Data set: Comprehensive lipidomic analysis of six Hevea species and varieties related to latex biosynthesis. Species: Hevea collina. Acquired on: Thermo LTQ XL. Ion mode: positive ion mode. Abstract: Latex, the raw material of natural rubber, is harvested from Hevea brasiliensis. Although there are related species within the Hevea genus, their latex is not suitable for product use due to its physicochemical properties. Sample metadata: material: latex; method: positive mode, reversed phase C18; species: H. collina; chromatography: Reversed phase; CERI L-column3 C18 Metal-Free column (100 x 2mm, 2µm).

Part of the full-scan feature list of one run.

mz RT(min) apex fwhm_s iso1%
953.8 26.12 2.9e5 19 13
907.7 26.19 7.0e5 16 64
924.8 26.19 2.5e5 19 -
700.6 26.19 1.5e5 16 -
945.7 26.19 8.0e4 34 62
930.7 26.19 7.1e4 16 -
663.5 26.19 1.2e4 16 -
413.3 26.25 5.5e5 15 27
966.8 26.25 3.3e5 19 67
641.5 26.25 2.6e4 26 -
937.7 26.32 4.1e6 11 30
982.8 26.32 1.8e6 23 69
683.6 26.32 1.5e6 19 47
954.8 26.32 1.3e6 19 66
700.6 26.32 6.2e5 15 -
728.7 26.32 4.7e5 23 50
959.7 26.32 4.6e5 19 73
911.7 26.32 4.1e5 15 61
694.6 26.32 3.4e5 15 43
975.7 26.32 3.2e5 19 75
722.6 26.32 2.4e5 19 49
705.6 26.32 1.9e5 19 34
677.6 26.32 1.5e5 15 47
291.2 26.32 1.3e5 23 -
629.5 26.32 1.1e5 19 33
431.3 26.32 7.5e4 19 -
417.3 26.32 7.5e4 15 23
655.5 26.32 6.6e4 19 31
721.6 26.32 6.3e4 19 32
933.7 26.32 5.3e4 15 -
702.6 26.32 5.3e4 19 -
714.6 26.32 2.8e4 19 -
699.6 26.32 2.8e4 15 -
720.6 26.32 2.8e4 19 -
265.3 26.32 2.6e4 15 -
205.2 26.32 1.6e4 26 -
963.8 26.38 6.8e5 15 66
921.8 26.38 2.9e5 19 77
203.1 26.38 6.3e4 26 -
1040.8 26.38 4.9e4 15 -
951.8 26.44 1.3e6 11 62
985.7 26.44 7.6e4 19 -
1001.7 26.44 5.7e4 15 47
1020.8 26.44 5.2e4 23 -
1026.8 26.44 1.7e4 50 -
925.7 26.50 3.4e5 19 -
870.8 26.50 1.0e5 22 61
970.8 26.50 9.6e4 19 68
969.8 26.50 8.9e4 26 -
1351.4 26.50 6.3e4 15 120
599.5 26.50 4.2e4 22 -
951.8 26.56 3.0e6 11 26
996.8 26.56 8.3e5 15 66
896.8 26.56 3.5e5 15 59
973.7 26.56 2.4e5 19 75
977.8 26.56 2.0e5 19 -
989.7 26.56 2.0e5 19 71
1054.9 26.56 3.9e4 11 52
857.7 26.56 3.0e4 15 -
917.7 26.56 2.2e4 15 -
736.7 26.62 3.2e5 15 55
708.6 26.62 3.0e5 15 56
883.7 26.62 2.7e5 19 56
431.4 26.62 2.6e5 15 26
691.6 26.62 1.5e5 15 58
838.7 26.62 1.1e5 15 53
471.4 26.62 5.3e4 23 -
979.8 26.62 3.9e4 19 -
910.8 26.69 8.2e5 19 31
965.8 26.69 6.9e5 19 67
926.8 26.69 4.5e5 27 65
931.7 26.69 1.7e5 19 57
1010.8 26.69 1.6e5 27 66
947.7 26.69 1.2e5 19 53
987.8 26.69 5.7e4 23 -
1003.7 26.69 4.4e4 27 79
627.5 26.69 3.9e4 15 31
906.7 26.69 2.4e4 23 -
923.8 26.89 6.1e5 16 68
969.8 26.89 1.0e5 39 -
1425.4 26.89 6.4e4 16 99
1077.6 26.89 5.4e4 20 64
945.7 26.89 4.7e4 16 -
1424.4 26.89 4.4e4 16 -
1122.7 26.89 4.2e4 20 72
1094.7 26.89 3.5e4 24 82
846.8 26.89 3.1e4 20 -
1416.4 26.89 1.8e4 16 -
939.8 26.95 1.7e6 15 -
984.8 26.95 8.3e5 16 69
941.8 26.95 3.4e5 16 28
961.7 26.95 1.5e5 12 72
977.7 26.95 1.3e5 16 -
1042.9 26.95 4.1e4 12 -
631.5 26.95 3.4e4 27 50
655.5 26.95 2.0e4 20 -
730.7 26.95 1.1e4 15 -
953.8 27.02 5.2e5 15 -
872.8 27.02 2.3e5 15 62
722.6 27.02 2.1e5 19 52
